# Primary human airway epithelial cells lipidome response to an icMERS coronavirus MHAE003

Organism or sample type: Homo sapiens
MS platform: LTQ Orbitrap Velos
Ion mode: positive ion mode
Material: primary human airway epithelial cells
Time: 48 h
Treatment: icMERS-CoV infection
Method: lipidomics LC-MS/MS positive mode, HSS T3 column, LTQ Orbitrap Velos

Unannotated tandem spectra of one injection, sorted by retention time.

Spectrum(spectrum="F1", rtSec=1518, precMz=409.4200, ms2=[(140.1343,100),(149.0900,9),(165.1795,2),(179.1939,3),(283.2922,3),(287.3242,20),(295.3675,3),(307.3401,3),(353.4066,19),(377.4442,7)])

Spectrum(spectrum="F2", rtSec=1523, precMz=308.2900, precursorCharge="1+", ms2=[(83.1089,10),(111.1491,12),(138.1650,5),(149.1587,4),(164.1261,8),(177.0778,4),(206.2287,23),(224.2838,5),(251.3087,11),(290.3644,100)])

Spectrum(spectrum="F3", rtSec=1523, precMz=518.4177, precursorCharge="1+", ms2=[(138.1394,6),(149.0669,6),(321.3554,33),(347.4022,5),(406.3878,100),(441.3611,4),(444.4800,25),(458.4976,16),(500.5574,19),(501.4669,13)])

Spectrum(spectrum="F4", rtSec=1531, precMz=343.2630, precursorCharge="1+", ms2=[(189.1713,10),(217.2407,100),(231.2796,2),(245.2203,1),(259.3089,2),(269.3109,2),(287.2788,59),(288.2074,1),(325.4041,26),(326.3097,3)])

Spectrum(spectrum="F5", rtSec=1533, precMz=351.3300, ms2=[(109.1018,11),(123.1229,10),(137.1617,5),(151.1705,10),(207.2628,7),(239.3037,38),(295.2953,7),(315.3601,16),(333.4145,100),(334.3961,5)])

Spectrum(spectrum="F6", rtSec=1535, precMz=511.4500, ms2=[(255.2853,4),(371.3936,4),(381.0916,5),(437.5211,10),(447.5112,4),(455.4499,29),(456.4313,6),(493.5572,100),(494.5700,30),(503.0879,6)])

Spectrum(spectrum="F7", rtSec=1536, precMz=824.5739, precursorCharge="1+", ms2=[(171.1826,21),(199.1999,2),(227.2690,100),(227.9026,10),(431.5102,4),(487.4944,3),(531.5972,2),(681.7571,2),(806.8308,12),(807.7673,52)])

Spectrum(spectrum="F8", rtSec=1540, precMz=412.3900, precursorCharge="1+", ms2=[(216.9942,71),(218.0081,67),(289.3495,32),(310.3658,50),(353.4362,77),(357.4338,100),(359.7242,31),(365.7829,48),(371.3934,82),(379.4683,41)])

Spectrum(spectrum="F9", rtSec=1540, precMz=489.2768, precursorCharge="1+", ms2=[(359.2838,7),(377.3321,1),(415.3630,14),(431.7446,1),(433.3621,100),(434.0862,5),(470.7580,2),(471.4950,24),(472.5153,1)])

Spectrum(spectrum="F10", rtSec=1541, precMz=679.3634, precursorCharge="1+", ms2=[(125.0000,4),(184.0732,100),(185.0769,15),(423.1963,4),(445.3520,5),(505.3488,5),(558.4843,7),(567.3964,6),(574.4797,6),(647.4963,30)])

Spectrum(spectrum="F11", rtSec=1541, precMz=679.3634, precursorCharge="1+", ms2=[(184.0842,100),(505.5706,13),(566.7239,16),(567.5717,80),(604.7316,16),(621.4177,46),(647.7120,45),(660.7287,20),(661.6634,79),(662.6216,28)])

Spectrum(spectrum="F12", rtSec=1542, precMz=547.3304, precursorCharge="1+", ms2=[(483.4978,10),(487.5185,53),(488.4335,20),(489.5173,26),(491.4975,13),(503.5435,12),(511.6029,10),(528.5637,31),(529.5546,100),(530.5708,21)])
